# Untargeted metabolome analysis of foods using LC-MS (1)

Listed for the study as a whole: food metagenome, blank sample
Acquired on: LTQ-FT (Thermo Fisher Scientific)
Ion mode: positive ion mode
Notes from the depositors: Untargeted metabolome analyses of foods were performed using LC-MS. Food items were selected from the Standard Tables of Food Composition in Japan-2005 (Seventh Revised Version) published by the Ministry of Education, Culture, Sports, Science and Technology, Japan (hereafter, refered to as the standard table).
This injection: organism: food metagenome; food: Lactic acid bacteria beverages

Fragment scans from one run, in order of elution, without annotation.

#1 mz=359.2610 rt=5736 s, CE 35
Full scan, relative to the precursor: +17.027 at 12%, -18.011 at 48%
mz[224.9855] = 2, mz[233.2490] = 4, mz[237.2760] = 3, mz[247.2467] = 5, mz[251.2399] = 37, mz[265.3279] = 10, mz[315.2245] = 4, mz[317.9842] = 2, mz[323.2460] = 2, mz[341.3115] = 100

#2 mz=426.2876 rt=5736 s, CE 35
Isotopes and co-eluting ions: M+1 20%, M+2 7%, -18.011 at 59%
mz[147.0639] = 8, mz[257.8571] = 9, mz[265.2341] = 8, mz[275.3448] = 9, mz[385.0932] = 18, mz[390.4066] = 11, mz[391.1367] = 11, mz[395.1826] = 31, mz[408.1649] = 100, mz[409.2016] = 30

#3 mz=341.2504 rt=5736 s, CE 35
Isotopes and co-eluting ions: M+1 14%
mz[132.8855] = 4, mz[159.0761] = 4, mz[186.9713] = 5, mz[211.0182] = 5, mz[217.1719] = 4, mz[247.2027] = 8, mz[299.1939] = 8, mz[305.2355] = 8, mz[313.2788] = 4, mz[323.3218] = 100

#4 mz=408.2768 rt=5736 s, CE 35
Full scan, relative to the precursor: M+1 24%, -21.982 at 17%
mz[251.2754] = 14, mz[325.0821] = 14, mz[341.4162] = 17, mz[355.4234] = 14, mz[359.1603] = 16, mz[367.2547] = 21, mz[373.1266] = 80, mz[390.2982] = 100, mz[391.2915] = 39, mz[399.7827] = 19

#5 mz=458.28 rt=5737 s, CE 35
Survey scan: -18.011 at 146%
mz[207.0669] = 11, mz[336.1750] = 6, mz[408.3912] = 10, mz[412.2500] = 16, mz[427.4568] = 15, mz[430.1857] = 6, mz[435.0191] = 6, mz[439.3835] = 20, mz[440.3871] = 41, mz[441.2663] = 100

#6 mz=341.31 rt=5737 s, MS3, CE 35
mz[120.8310] = 11, mz[132.9899] = 19, mz[145.0305] = 12, mz[159.1958] = 34, mz[186.9368] = 12, mz[233.2248] = 100, mz[247.2450] = 16, mz[251.3912] = 75, mz[259.4338] = 14, mz[323.3424] = 19

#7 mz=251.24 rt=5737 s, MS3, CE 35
mz[78.9673] = 39, mz[81.0307] = 36, mz[92.7081] = 41, mz[94.9569] = 100, mz[96.8998] = 50, mz[120.9547] = 99, mz[137.1842] = 56, mz[139.1775] = 54, mz[140.9295] = 67, mz[148.8534] = 45

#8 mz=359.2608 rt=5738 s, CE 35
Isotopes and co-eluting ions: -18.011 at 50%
mz[121.0637] = 2, mz[149.1213] = 1, mz[211.0316] = 1, mz[247.2593] = 6, mz[251.1923] = 29, mz[265.2049] = 11, mz[269.2620] = 1, mz[315.2649] = 5, mz[323.1501] = 2, mz[341.2514] = 100

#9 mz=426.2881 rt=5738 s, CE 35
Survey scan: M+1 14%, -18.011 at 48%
mz[158.9564] = 9, mz[185.1994] = 25, mz[216.1760] = 20, mz[234.0452] = 13, mz[236.0801] = 13, mz[263.2401] = 19, mz[282.2585] = 13, mz[366.2408] = 9, mz[408.2378] = 100, mz[409.2675] = 30

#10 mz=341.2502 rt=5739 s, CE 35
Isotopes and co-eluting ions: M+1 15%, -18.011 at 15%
mz[135.0779] = 4, mz[143.0390] = 3, mz[159.0484] = 4, mz[168.9301] = 3, mz[173.0320] = 4, mz[211.1243] = 5, mz[247.3084] = 6, mz[295.2365] = 3, mz[305.2592] = 3, mz[323.2372] = 100

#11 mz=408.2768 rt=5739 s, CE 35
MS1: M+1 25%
mz[224.2235] = 13, mz[241.2187] = 6, mz[254.9642] = 14, mz[337.2057] = 30, mz[342.8825] = 11, mz[363.1204] = 10, mz[389.7555] = 100, mz[391.3011] = 66

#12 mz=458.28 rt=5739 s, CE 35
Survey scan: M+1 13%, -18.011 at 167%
mz[177.0024] = 9, mz[204.9741] = 14, mz[207.0161] = 30, mz[250.7694] = 8, mz[345.0062] = 16, mz[354.0049] = 17, mz[417.0773] = 13, mz[439.5069] = 13, mz[440.2626] = 57, mz[441.3463] = 100

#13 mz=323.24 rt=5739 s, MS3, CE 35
mz[169.0379] = 9, mz[183.1907] = 12, mz[241.1566] = 8, mz[245.0390] = 13, mz[257.3641] = 7, mz[277.0587] = 8, mz[281.9262] = 10, mz[287.3242] = 23, mz[295.2459] = 17, mz[305.2175] = 100

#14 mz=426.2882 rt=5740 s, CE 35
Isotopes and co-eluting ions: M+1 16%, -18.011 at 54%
mz[147.1440] = 15, mz[231.0710] = 55, mz[276.9347] = 38, mz[287.1365] = 15, mz[311.2246] = 21, mz[327.2430] = 40, mz[339.3499] = 19, mz[391.0728] = 62, mz[408.0241] = 100, mz[409.0468] = 58

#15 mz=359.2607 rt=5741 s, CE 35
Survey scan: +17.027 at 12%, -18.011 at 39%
mz[133.0528] = 2, mz[210.9606] = 2, mz[233.1779] = 4, mz[247.3056] = 6, mz[251.2285] = 29, mz[269.2368] = 1, mz[315.2046] = 3, mz[323.3359] = 4, mz[341.2603] = 100

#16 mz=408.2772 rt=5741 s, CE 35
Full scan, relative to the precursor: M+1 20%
mz[143.0984] = 21, mz[191.0810] = 16, mz[268.7877] = 26, mz[319.0679] = 20, mz[359.2443] = 33, mz[372.3147] = 32, mz[373.2420] = 49, mz[377.3298] = 37, mz[390.1206] = 100, mz[391.2888] = 19

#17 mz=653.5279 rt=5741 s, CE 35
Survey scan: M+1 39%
mz[265.2195] = 7, mz[383.3108] = 10, mz[389.0624] = 10, mz[401.3663] = 8, mz[407.0123] = 13, mz[439.8064] = 6, mz[443.2794] = 9, mz[612.1531] = 10, mz[622.3004] = 11, mz[635.6616] = 100

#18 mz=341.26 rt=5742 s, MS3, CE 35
mz[120.9081] = 26, mz[135.1769] = 23, mz[159.0755] = 25, mz[172.9769] = 17, mz[187.1641] = 15, mz[233.2024] = 72, mz[235.3439] = 14, mz[247.4174] = 23, mz[251.3507] = 100, mz[323.2209] = 72

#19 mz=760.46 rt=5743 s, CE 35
mz[279.1888] = 12, mz[373.3488] = 7, mz[417.3179] = 12, mz[523.3745] = 6, mz[639.2569] = 14, mz[642.4610] = 6, mz[699.0727] = 16, mz[706.9593] = 5, mz[725.1168] = 13, mz[743.2501] = 100

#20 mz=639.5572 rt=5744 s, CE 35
mz[249.1684] = 36, mz[275.2531] = 25, mz[389.4431] = 100, mz[514.5543] = 32, mz[597.9819] = 33, mz[603.2793] = 38, mz[605.7360] = 35, mz[607.7241] = 54, mz[611.4459] = 42, mz[621.4041] = 94

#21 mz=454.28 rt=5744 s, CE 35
mz[353.2812] = 50, mz[363.9850] = 27, mz[369.0306] = 28, mz[401.0951] = 19, mz[410.0712] = 19, mz[411.9060] = 18, mz[423.0303] = 23, mz[435.3660] = 26, mz[436.2191] = 100, mz[441.1301] = 32

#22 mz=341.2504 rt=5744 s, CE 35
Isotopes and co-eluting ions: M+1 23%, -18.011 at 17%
mz[108.9520] = 3, mz[145.0840] = 2, mz[175.1009] = 4, mz[271.1820] = 2, mz[301.3002] = 2, mz[307.2764] = 4, mz[316.2112] = 2, mz[324.7212] = 5, mz[325.3267] = 100, mz[334.3445] = 2

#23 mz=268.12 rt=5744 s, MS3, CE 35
mz[107.4377] = 3, mz[183.1946] = 2, mz[196.0528] = 2, mz[212.0835] = 100, mz[252.2186] = 3

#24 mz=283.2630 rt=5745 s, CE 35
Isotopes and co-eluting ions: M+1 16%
mz[109.0974] = 7, mz[135.0186] = 7, mz[136.9483] = 7, mz[149.0515] = 9, mz[177.2098] = 6, mz[213.1930] = 8, mz[225.0731] = 15, mz[239.0938] = 6, mz[247.2014] = 60, mz[265.1222] = 100

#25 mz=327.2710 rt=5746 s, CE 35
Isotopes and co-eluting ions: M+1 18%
mz[213.2325] = 5, mz[214.1222] = 6, mz[228.2138] = 5, mz[250.1783] = 5, mz[279.1702] = 12, mz[282.2843] = 3, mz[292.2667] = 4, mz[296.9995] = 19, mz[309.1614] = 3, mz[310.1912] = 100

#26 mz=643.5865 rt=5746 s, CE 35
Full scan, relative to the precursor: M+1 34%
mz[226.9321] = 100, mz[271.1444] = 31, mz[372.2688] = 39, mz[446.9855] = 44, mz[583.4710] = 85, mz[601.5148] = 72, mz[611.4184] = 45, mz[625.2759] = 19

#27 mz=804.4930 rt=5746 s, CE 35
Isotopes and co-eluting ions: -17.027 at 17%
mz[445.3383] = 17, mz[474.2297] = 22, mz[549.3040] = 16, mz[561.4445] = 16, mz[593.1635] = 19, mz[639.4026] = 22, mz[683.1309] = 35, mz[698.7337] = 24, mz[786.8230] = 54, mz[787.4940] = 100

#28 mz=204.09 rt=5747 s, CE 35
mz[95.9440] = 12, mz[113.9777] = 31, mz[125.8690] = 53, mz[138.0034] = 21, mz[144.0182] = 79, mz[144.8541] = 8, mz[149.9705] = 18, mz[156.0681] = 16, mz[168.0206] = 100, mz[186.0582] = 32

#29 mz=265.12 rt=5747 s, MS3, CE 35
mz[123.1192] = 13, mz[139.2655] = 7, mz[149.0941] = 14, mz[151.0441] = 12, mz[165.1197] = 8, mz[167.2487] = 9, mz[175.2864] = 10, mz[191.0605] = 8, mz[237.0581] = 24, mz[247.2300] = 100

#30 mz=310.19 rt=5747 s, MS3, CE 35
mz[155.1328] = 30, mz[156.0302] = 32, mz[169.0082] = 27, mz[196.7212] = 26, mz[219.1315] = 27, mz[228.2061] = 27, mz[254.2892] = 38, mz[282.1786] = 72, mz[291.7831] = 34, mz[292.4082] = 100

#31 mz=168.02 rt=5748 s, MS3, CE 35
mz[98.4397] = 8, mz[99.0838] = 5, mz[108.1051] = 5, mz[109.3565] = 16, mz[110.0193] = 49, mz[125.9347] = 100, mz[127.1005] = 4, mz[137.9689] = 15, mz[149.9097] = 61

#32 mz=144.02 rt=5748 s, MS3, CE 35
mz[85.5941] = 1, mz[125.9877] = 100

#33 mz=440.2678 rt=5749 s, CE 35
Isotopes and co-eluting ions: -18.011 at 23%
mz[126.1383] = 38, mz[211.1679] = 15, mz[350.4069] = 19, mz[353.0014] = 19, mz[383.3037] = 18, mz[384.1081] = 26, mz[394.4205] = 24, mz[395.4243] = 15, mz[419.4713] = 24, mz[422.3872] = 100

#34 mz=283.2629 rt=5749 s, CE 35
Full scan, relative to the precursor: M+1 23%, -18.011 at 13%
mz[109.0912] = 8, mz[122.9518] = 9, mz[135.0424] = 15, mz[151.0238] = 6, mz[181.2350] = 6, mz[211.0254] = 6, mz[225.2333] = 17, mz[227.1842] = 5, mz[247.2098] = 46, mz[265.3020] = 100

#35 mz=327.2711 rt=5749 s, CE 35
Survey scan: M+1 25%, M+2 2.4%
mz[128.9150] = 3, mz[213.0811] = 3, mz[214.1023] = 5, mz[227.1308] = 4, mz[228.0865] = 5, mz[279.1705] = 23, mz[297.1454] = 23, mz[300.3013] = 3, mz[310.2790] = 100, mz[311.2800] = 3

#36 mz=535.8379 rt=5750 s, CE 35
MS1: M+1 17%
mz[323.0034] = 36, mz[413.0662] = 44, mz[438.2033] = 26, mz[446.9922] = 28, mz[448.3567] = 24, mz[477.3065] = 25, mz[489.4338] = 40, mz[491.2192] = 94, mz[504.2346] = 64, mz[517.4734] = 100

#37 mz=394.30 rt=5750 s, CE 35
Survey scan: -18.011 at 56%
mz[238.0179] = 52, mz[274.9836] = 32, mz[305.8567] = 23, mz[345.3718] = 35, mz[349.9058] = 37, mz[352.9303] = 20, mz[358.2166] = 19, mz[363.1242] = 29, mz[376.2736] = 100, mz[377.3549] = 37

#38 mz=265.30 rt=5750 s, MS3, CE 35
mz[110.9630] = 10, mz[122.9477] = 4, mz[134.9635] = 5, mz[148.8654] = 6, mz[163.3852] = 6, mz[165.1076] = 6, mz[169.1061] = 5, mz[207.2725] = 5, mz[247.2928] = 100, mz[262.5495] = 5

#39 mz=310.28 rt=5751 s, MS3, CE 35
mz[129.0020] = 22, mz[130.0382] = 14, mz[156.0905] = 20, mz[198.2963] = 20, mz[200.4959] = 12, mz[225.9303] = 14, mz[239.8903] = 15, mz[248.3364] = 23, mz[282.2902] = 100, mz[292.3085] = 61

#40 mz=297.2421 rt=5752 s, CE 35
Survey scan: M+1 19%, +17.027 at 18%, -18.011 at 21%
mz[138.9642] = 5, mz[197.0102] = 5, mz[210.8727] = 2, mz[237.1886] = 3, mz[239.1641] = 9, mz[242.9668] = 2, mz[253.2163] = 2, mz[255.1102] = 3, mz[261.1222] = 2, mz[279.2179] = 100

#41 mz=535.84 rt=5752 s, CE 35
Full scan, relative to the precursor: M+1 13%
mz[306.1973] = 21, mz[415.0582] = 23, mz[454.0469] = 19, mz[482.3807] = 47, mz[498.9624] = 67, mz[504.4699] = 20, mz[515.6291] = 59, mz[516.7757] = 29, mz[517.4001] = 100, mz[518.3553] = 28

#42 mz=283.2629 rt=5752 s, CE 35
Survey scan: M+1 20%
mz[114.9322] = 5, mz[135.0562] = 6, mz[139.1037] = 6, mz[149.1043] = 12, mz[157.0498] = 5, mz[184.9925] = 5, mz[191.1436] = 6, mz[225.0888] = 15, mz[247.1819] = 46, mz[265.2452] = 100

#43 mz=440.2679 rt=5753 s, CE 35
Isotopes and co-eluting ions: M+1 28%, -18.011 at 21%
mz[343.3599] = 32, mz[346.2963] = 11, mz[357.1570] = 9, mz[368.4530] = 15, mz[378.2832] = 10, mz[391.2741] = 11, mz[393.9211] = 16, mz[415.3172] = 11, mz[422.2917] = 100, mz[423.3672] = 13

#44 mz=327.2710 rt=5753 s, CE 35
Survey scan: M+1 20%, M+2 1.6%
mz[200.1261] = 5, mz[214.2191] = 4, mz[228.2456] = 5, mz[249.1428] = 4, mz[250.1738] = 8, mz[279.2287] = 10, mz[282.2222] = 5, mz[297.1802] = 20, mz[310.2288] = 100, mz[311.1523] = 5

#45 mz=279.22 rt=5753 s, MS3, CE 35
mz[94.9714] = 13, mz[148.0569] = 23, mz[169.0418] = 22, mz[182.8571] = 29, mz[203.3268] = 25, mz[221.2026] = 100, mz[237.1367] = 48, mz[243.0749] = 39, mz[251.3087] = 11, mz[261.5187] = 20

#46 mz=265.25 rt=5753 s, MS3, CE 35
mz[94.9695] = 5, mz[135.0809] = 12, mz[157.1269] = 6, mz[163.1292] = 16, mz[177.1157] = 5, mz[191.1440] = 7, mz[221.1826] = 4, mz[229.4041] = 5, mz[237.2833] = 6, mz[247.3074] = 100

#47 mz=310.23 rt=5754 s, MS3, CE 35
mz[128.8926] = 13, mz[142.0495] = 14, mz[156.0421] = 12, mz[198.1057] = 15, mz[228.1252] = 12, mz[241.1991] = 20, mz[267.3183] = 14, mz[268.1038] = 23, mz[282.1333] = 100, mz[292.2233] = 74

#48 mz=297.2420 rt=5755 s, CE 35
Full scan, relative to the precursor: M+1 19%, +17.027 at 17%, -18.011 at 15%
mz[122.9913] = 2, mz[138.9359] = 4, mz[194.9448] = 2, mz[196.8752] = 5, mz[224.8326] = 4, mz[237.2691] = 6, mz[239.2118] = 21, mz[243.1454] = 5, mz[261.1870] = 4, mz[279.2267] = 100

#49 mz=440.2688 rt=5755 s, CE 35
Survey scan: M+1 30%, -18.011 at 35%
mz[213.1661] = 17, mz[259.2782] = 13, mz[266.3140] = 18, mz[277.0682] = 15, mz[351.2099] = 16, mz[357.3486] = 23, mz[391.2945] = 32, mz[421.8774] = 100, mz[422.5113] = 42, mz[423.3251] = 18

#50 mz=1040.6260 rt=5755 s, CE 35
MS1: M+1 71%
mz[308.9910] = 47, mz[355.3440] = 42, mz[370.7362] = 46, mz[477.3003] = 51, mz[521.1667] = 15, mz[727.5208] = 35, mz[873.4822] = 16, mz[919.3779] = 79, mz[979.3960] = 51, mz[1023.4817] = 100

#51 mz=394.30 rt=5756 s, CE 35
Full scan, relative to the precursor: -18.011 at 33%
mz[177.1534] = 24, mz[239.0922] = 13, mz[242.1939] = 17, mz[261.1036] = 15, mz[285.3563] = 14, mz[306.0276] = 10, mz[310.1055] = 11, mz[336.4087] = 18, mz[363.1468] = 35, mz[376.1953] = 100

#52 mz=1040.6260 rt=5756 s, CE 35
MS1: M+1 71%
mz[403.2886] = 17, mz[477.2275] = 82, mz[567.3142] = 20, mz[786.3053] = 17, mz[919.5717] = 46, mz[920.4464] = 17, mz[1007.7407] = 28, mz[1022.9028] = 69, mz[1023.5983] = 100, mz[1024.4463] = 61

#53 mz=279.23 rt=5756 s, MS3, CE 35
mz[95.0590] = 6, mz[108.9868] = 6, mz[136.9625] = 7, mz[183.1505] = 16, mz[192.9561] = 5, mz[203.1740] = 27, mz[221.2395] = 100, mz[223.1347] = 6, mz[237.2784] = 19, mz[261.2402] = 34

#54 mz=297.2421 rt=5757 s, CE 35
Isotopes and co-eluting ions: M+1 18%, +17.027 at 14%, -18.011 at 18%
mz[139.0519] = 3, mz[153.0826] = 2, mz[197.0745] = 7, mz[210.9095] = 3, mz[221.1277] = 3, mz[237.2486] = 3, mz[239.1795] = 7, mz[243.2641] = 3, mz[260.9137] = 3, mz[279.1890] = 100

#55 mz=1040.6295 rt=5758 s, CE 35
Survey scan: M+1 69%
mz[315.1642] = 18, mz[329.3539] = 40, mz[397.3480] = 29, mz[415.8379] = 35, mz[477.4175] = 19, mz[662.9767] = 16, mz[919.5029] = 77, mz[1004.2560] = 21, mz[1023.1797] = 100, mz[1023.7963] = 20

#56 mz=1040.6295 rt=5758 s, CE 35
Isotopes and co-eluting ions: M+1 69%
mz[419.1424] = 14, mz[460.1973] = 13, mz[477.2318] = 17, mz[478.5735] = 14, mz[884.5535] = 15, mz[918.9257] = 15, mz[919.8799] = 32, mz[920.5228] = 15, mz[980.3484] = 22, mz[1024.3308] = 100

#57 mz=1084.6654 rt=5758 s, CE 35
mz[329.1725] = 48, mz[353.2385] = 37, mz[415.4895] = 15, mz[485.3803] = 14, mz[528.7560] = 34, mz[593.2010] = 17, mz[741.0425] = 17, mz[963.4199] = 100, mz[1067.0544] = 86, mz[1067.8499] = 24

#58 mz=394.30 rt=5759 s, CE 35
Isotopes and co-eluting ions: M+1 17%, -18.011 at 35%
mz[171.0815] = 11, mz[183.1638] = 8, mz[262.1227] = 11, mz[291.3639] = 9, mz[310.9435] = 10, mz[334.1194] = 8, mz[344.8525] = 27, mz[353.1657] = 10, mz[376.2078] = 100, mz[377.4176] = 47

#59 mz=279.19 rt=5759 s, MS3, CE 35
mz[109.0674] = 6, mz[136.9937] = 9, mz[149.0003] = 6, mz[183.0880] = 16, mz[203.1829] = 12, mz[219.1572] = 7, mz[221.1264] = 100, mz[237.2777] = 38, mz[243.3101] = 12, mz[261.3041] = 20

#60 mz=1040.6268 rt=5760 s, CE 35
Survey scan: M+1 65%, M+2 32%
mz[329.0762] = 4, mz[329.6952] = 6, mz[441.3845] = 8, mz[447.4172] = 10, mz[593.3354] = 8, mz[697.4127] = 4, mz[919.5201] = 11, mz[1023.2631] = 100, mz[1023.8724] = 8, mz[1024.9935] = 6

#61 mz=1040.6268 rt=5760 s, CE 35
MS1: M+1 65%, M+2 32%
mz[478.1906] = 15, mz[593.8356] = 14, mz[611.0240] = 9, mz[877.6586] = 11, mz[919.3784] = 11, mz[920.2152] = 25, mz[944.1765] = 12, mz[980.2349] = 13, mz[1023.4834] = 23, mz[1024.3513] = 100

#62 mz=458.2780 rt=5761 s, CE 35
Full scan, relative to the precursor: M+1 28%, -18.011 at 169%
mz[193.0980] = 4, mz[205.2502] = 9, mz[212.1417] = 12, mz[286.0613] = 15, mz[326.1991] = 6, mz[423.3980] = 5, mz[426.3312] = 4, mz[440.3559] = 44, mz[441.1785] = 100, mz[449.3691] = 21

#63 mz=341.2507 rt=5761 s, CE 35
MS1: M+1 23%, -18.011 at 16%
mz[134.8920] = 8, mz[137.0691] = 4, mz[143.1285] = 4, mz[186.8424] = 8, mz[189.0308] = 3, mz[247.1891] = 3, mz[287.3345] = 4, mz[295.2411] = 7, mz[305.0756] = 7, mz[323.3136] = 100

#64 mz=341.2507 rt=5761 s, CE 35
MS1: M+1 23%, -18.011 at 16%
mz[163.0045] = 2, mz[246.9835] = 2, mz[273.1751] = 2, mz[279.0581] = 2, mz[294.2654] = 2, mz[301.9990] = 2, mz[307.3760] = 7, mz[315.2151] = 2, mz[325.2834] = 100, mz[326.2410] = 2

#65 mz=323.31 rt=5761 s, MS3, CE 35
mz[123.1836] = 19, mz[168.9316] = 35, mz[182.7645] = 52, mz[197.0469] = 16, mz[245.1157] = 20, mz[277.4413] = 32, mz[279.1266] = 21, mz[295.3115] = 46, mz[296.2715] = 23, mz[305.2285] = 100

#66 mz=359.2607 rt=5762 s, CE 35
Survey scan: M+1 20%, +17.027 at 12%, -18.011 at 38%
mz[134.9125] = 1, mz[177.1304] = 2, mz[233.2708] = 2, mz[247.1611] = 3, mz[251.2081] = 38, mz[265.2386] = 17, mz[303.2091] = 1, mz[315.2286] = 2, mz[323.3701] = 2, mz[341.2780] = 100

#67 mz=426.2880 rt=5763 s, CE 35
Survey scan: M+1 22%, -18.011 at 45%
mz[122.9496] = 55, mz[227.9995] = 58, mz[240.2617] = 49, mz[290.1544] = 33, mz[328.2879] = 76, mz[332.0526] = 66, mz[337.3171] = 52, mz[339.2639] = 100, mz[391.4155] = 54, mz[407.8440] = 55

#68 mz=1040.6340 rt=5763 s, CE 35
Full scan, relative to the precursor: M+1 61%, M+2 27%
mz[312.1542] = 9, mz[329.3938] = 12, mz[461.0374] = 10, mz[478.4256] = 10, mz[485.4186] = 12, mz[520.6887] = 6, mz[567.6132] = 8, mz[980.3390] = 6, mz[983.3591] = 13, mz[1024.2236] = 100

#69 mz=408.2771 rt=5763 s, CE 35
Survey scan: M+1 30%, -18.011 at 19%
mz[187.2421] = 16, mz[221.2506] = 22, mz[247.2312] = 17, mz[323.1169] = 21, mz[350.0951] = 22, mz[355.2306] = 17, mz[373.0286] = 35, mz[377.1971] = 17, mz[390.2983] = 100, mz[391.2601] = 19

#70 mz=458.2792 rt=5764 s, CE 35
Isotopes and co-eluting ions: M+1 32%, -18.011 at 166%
mz[281.2930] = 5, mz[335.3370] = 5, mz[391.0597] = 6, mz[408.8869] = 15, mz[410.4937] = 9, mz[414.1990] = 10, mz[421.2079] = 13, mz[427.0943] = 10, mz[439.2728] = 35, mz[441.3187] = 100

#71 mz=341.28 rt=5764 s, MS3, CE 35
mz[121.0978] = 38, mz[159.1268] = 71, mz[173.0808] = 32, mz[186.9507] = 30, mz[201.0380] = 26, mz[215.2596] = 23, mz[233.1618] = 100, mz[247.3224] = 36, mz[251.3003] = 96, mz[323.3894] = 72

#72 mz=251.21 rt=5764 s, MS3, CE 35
mz[78.9627] = 38, mz[92.8436] = 100, mz[97.0019] = 44, mz[107.2461] = 17, mz[109.1405] = 30, mz[120.7814] = 77, mz[123.1617] = 27, mz[181.3974] = 20, mz[209.1297] = 17, mz[233.2725] = 27

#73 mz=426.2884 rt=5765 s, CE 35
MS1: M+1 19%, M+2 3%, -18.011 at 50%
mz[263.1820] = 5, mz[281.1641] = 9, mz[291.9106] = 4, mz[357.2694] = 25, mz[373.0668] = 11, mz[380.3463] = 32, mz[390.9166] = 27, mz[408.1861] = 100

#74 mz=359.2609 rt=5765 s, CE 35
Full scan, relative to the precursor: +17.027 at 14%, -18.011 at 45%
mz[135.0597] = 4, mz[163.0201] = 2, mz[165.0846] = 1, mz[210.9933] = 1, mz[233.1269] = 4, mz[247.2539] = 9, mz[251.2880] = 34, mz[265.1514] = 16, mz[315.3808] = 2, mz[341.2278] = 100

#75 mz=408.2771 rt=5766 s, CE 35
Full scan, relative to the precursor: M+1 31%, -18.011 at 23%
mz[287.0818] = 19, mz[294.3008] = 22, mz[296.1623] = 14, mz[297.1526] = 16, mz[343.1872] = 17, mz[358.0753] = 15, mz[358.7783] = 50, mz[359.4118] = 16, mz[390.0546] = 100, mz[390.9683] = 44

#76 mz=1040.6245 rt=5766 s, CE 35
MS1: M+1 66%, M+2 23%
mz[329.0474] = 11, mz[330.0985] = 14, mz[463.0870] = 12, mz[486.1523] = 11, mz[550.2482] = 13, mz[919.3226] = 17, mz[920.1414] = 44, mz[980.2646] = 12, mz[1023.4617] = 53, mz[1024.4799] = 100

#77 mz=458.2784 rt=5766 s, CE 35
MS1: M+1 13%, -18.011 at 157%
mz[269.0604] = 4, mz[298.0529] = 4, mz[391.2440] = 8, mz[394.0169] = 7, mz[409.2878] = 6, mz[422.0355] = 7, mz[427.2755] = 7, mz[440.0175] = 50, mz[441.1738] = 100, mz[441.8792] = 6

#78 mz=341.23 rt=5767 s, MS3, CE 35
mz[120.9333] = 23, mz[135.0912] = 19, mz[159.1277] = 21, mz[173.0482] = 28, mz[187.2122] = 25, mz[233.3048] = 21, mz[247.4708] = 13, mz[251.3856] = 100, mz[313.5308] = 17, mz[323.4557] = 45

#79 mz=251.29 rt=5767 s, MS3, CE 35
mz[81.0642] = 58, mz[84.9217] = 58, mz[93.0246] = 45, mz[94.7849] = 90, mz[121.0963] = 60, mz[125.3016] = 38, mz[134.9103] = 59, mz[177.3822] = 63, mz[179.2180] = 100, mz[181.3375] = 28

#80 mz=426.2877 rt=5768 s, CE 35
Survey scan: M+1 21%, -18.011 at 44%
mz[175.1172] = 8, mz[261.2603] = 10, mz[269.9824] = 7, mz[281.2572] = 35, mz[325.7748] = 19, mz[379.3967] = 20, mz[385.0338] = 14, mz[395.3226] = 10, mz[397.2830] = 8, mz[408.1224] = 100

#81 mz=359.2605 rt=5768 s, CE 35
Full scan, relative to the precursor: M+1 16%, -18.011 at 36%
mz[233.2351] = 2, mz[239.1197] = 1, mz[251.1756] = 29, mz[265.2863] = 11, mz[303.2416] = 1, mz[315.2724] = 3, mz[323.3262] = 2, mz[341.3202] = 100, mz[342.2750] = 1

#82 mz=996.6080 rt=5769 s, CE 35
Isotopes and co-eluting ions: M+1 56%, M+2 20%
mz[329.2224] = 12, mz[477.1605] = 16, mz[528.8672] = 9, mz[697.2334] = 6, mz[699.4707] = 7, mz[715.2469] = 14, mz[725.2654] = 6, mz[786.9379] = 11, mz[875.3201] = 56, mz[979.3801] = 100

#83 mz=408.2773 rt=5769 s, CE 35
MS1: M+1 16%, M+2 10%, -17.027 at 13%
mz[147.1606] = 5, mz[183.0093] = 6, mz[265.1546] = 14, mz[285.2535] = 7, mz[303.2239] = 6, mz[341.3864] = 26, mz[367.1587] = 6, mz[372.3555] = 12, mz[377.2941] = 10, mz[390.3401] = 100

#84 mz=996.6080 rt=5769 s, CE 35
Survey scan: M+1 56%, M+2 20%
mz[309.3630] = 12, mz[313.0360] = 13, mz[521.1022] = 10, mz[612.2427] = 10, mz[771.5522] = 16, mz[873.4031] = 18, mz[875.2507] = 28, mz[876.4403] = 34, mz[979.5389] = 100, mz[980.4464] = 37

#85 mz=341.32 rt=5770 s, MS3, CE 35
mz[121.0017] = 16, mz[135.0228] = 14, mz[158.9996] = 40, mz[173.0384] = 38, mz[187.1030] = 13, mz[233.1772] = 50, mz[243.2834] = 10, mz[247.0909] = 19, mz[251.3095] = 100, mz[323.3134] = 73

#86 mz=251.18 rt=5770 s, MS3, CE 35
mz[78.8210] = 42, mz[81.0214] = 16, mz[95.0185] = 100, mz[109.0219] = 58, mz[121.1273] = 28, mz[134.7870] = 20, mz[136.9947] = 38, mz[149.4650] = 22, mz[151.5101] = 46, mz[162.8737] = 28

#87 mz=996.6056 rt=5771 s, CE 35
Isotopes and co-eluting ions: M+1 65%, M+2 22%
mz[329.3487] = 12, mz[373.2648] = 5, mz[477.3019] = 11, mz[529.5099] = 8, mz[652.8286] = 6, mz[725.0778] = 7, mz[874.7656] = 5, mz[875.4773] = 52, mz[935.4380] = 7, mz[979.3354] = 100

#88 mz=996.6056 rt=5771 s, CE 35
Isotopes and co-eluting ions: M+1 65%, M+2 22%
mz[329.2285] = 12, mz[445.4015] = 13, mz[463.1994] = 11, mz[478.2889] = 21, mz[506.3450] = 12, mz[554.5248] = 17, mz[875.3149] = 16, mz[876.2677] = 33, mz[979.3937] = 89, mz[980.4083] = 100

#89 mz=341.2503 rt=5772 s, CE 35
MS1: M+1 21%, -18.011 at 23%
mz[121.0248] = 5, mz[142.8945] = 5, mz[149.1737] = 3, mz[169.0510] = 5, mz[211.0815] = 8, mz[247.2534] = 4, mz[259.2637] = 5, mz[295.2682] = 4, mz[313.2085] = 3, mz[323.2335] = 100

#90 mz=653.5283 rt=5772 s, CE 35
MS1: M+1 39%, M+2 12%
mz[387.1722] = 9, mz[400.8511] = 7, mz[401.4707] = 12, mz[403.2391] = 6, mz[523.5065] = 8, mz[527.6621] = 6, mz[564.4216] = 6, mz[599.6435] = 21, mz[609.4136] = 5, mz[635.5321] = 100

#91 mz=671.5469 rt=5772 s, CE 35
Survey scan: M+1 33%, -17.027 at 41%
mz[265.1578] = 12, mz[354.1579] = 11, mz[447.1320] = 18, mz[503.4281] = 20, mz[601.9615] = 11, mz[603.9362] = 11, mz[635.0540] = 10, mz[640.4335] = 54, mz[653.0152] = 100, mz[653.7850] = 97

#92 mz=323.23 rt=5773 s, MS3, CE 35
mz[139.0819] = 27, mz[155.1543] = 22, mz[183.2438] = 36, mz[187.1449] = 23, mz[211.1887] = 37, mz[245.1457] = 40, mz[247.2075] = 100, mz[287.0835] = 43, mz[295.2844] = 57, mz[305.4125] = 85

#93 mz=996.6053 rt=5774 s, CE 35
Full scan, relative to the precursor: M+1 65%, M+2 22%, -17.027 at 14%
mz[329.3853] = 17, mz[416.8140] = 5, mz[477.3557] = 10, mz[593.0515] = 5, mz[655.4001] = 9, mz[671.3134] = 6, mz[697.5079] = 7, mz[743.5338] = 7, mz[875.3408] = 33, mz[979.4806] = 100

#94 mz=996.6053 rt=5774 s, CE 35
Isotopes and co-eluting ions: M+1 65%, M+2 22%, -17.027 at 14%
mz[329.2074] = 16, mz[477.2145] = 18, mz[653.2402] = 12, mz[825.2587] = 11, mz[875.2465] = 25, mz[876.3093] = 32, mz[876.9561] = 10, mz[935.4337] = 14, mz[979.4341] = 77, mz[980.3699] = 100

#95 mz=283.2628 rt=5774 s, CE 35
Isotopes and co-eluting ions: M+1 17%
mz[96.9553] = 9, mz[100.9534] = 5, mz[109.0625] = 6, mz[121.0115] = 7, mz[135.0466] = 8, mz[149.0916] = 6, mz[165.1922] = 5, mz[199.1301] = 5, mz[247.2241] = 52, mz[265.1853] = 100

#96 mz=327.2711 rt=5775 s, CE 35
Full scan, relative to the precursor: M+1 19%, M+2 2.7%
mz[184.1785] = 2, mz[213.1569] = 5, mz[214.0038] = 6, mz[227.8353] = 3, mz[250.2263] = 2, mz[279.1266] = 4, mz[282.2694] = 4, mz[292.1422] = 2, mz[310.2477] = 100, mz[319.2677] = 2

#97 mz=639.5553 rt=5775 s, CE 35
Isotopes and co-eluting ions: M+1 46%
mz[369.4031] = 31, mz[371.3256] = 40, mz[389.3057] = 100, mz[411.3246] = 23, mz[583.2207] = 37, mz[585.5591] = 19, mz[611.5010] = 27, mz[620.5770] = 30, mz[621.5819] = 90, mz[622.4697] = 22

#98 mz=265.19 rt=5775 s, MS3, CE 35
mz[122.8487] = 15, mz[135.1645] = 24, mz[163.1131] = 14, mz[165.2892] = 24, mz[177.2104] = 8, mz[223.3891] = 9, mz[229.4236] = 9, mz[235.1412] = 9, mz[237.1048] = 8, mz[247.1143] = 100

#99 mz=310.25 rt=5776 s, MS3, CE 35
mz[143.0707] = 15, mz[154.8273] = 16, mz[155.9799] = 42, mz[227.1493] = 14, mz[228.0303] = 17, mz[242.3372] = 30, mz[249.3270] = 16, mz[268.2311] = 47, mz[282.1324] = 100, mz[292.2780] = 100

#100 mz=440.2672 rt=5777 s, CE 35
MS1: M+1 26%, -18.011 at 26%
mz[265.0843] = 7, mz[277.2742] = 9, mz[281.1393] = 19, mz[308.1888] = 8, mz[346.2321] = 7, mz[383.6768] = 10, mz[387.0313] = 11, mz[403.7696] = 16, mz[409.3891] = 8, mz[422.0645] = 100
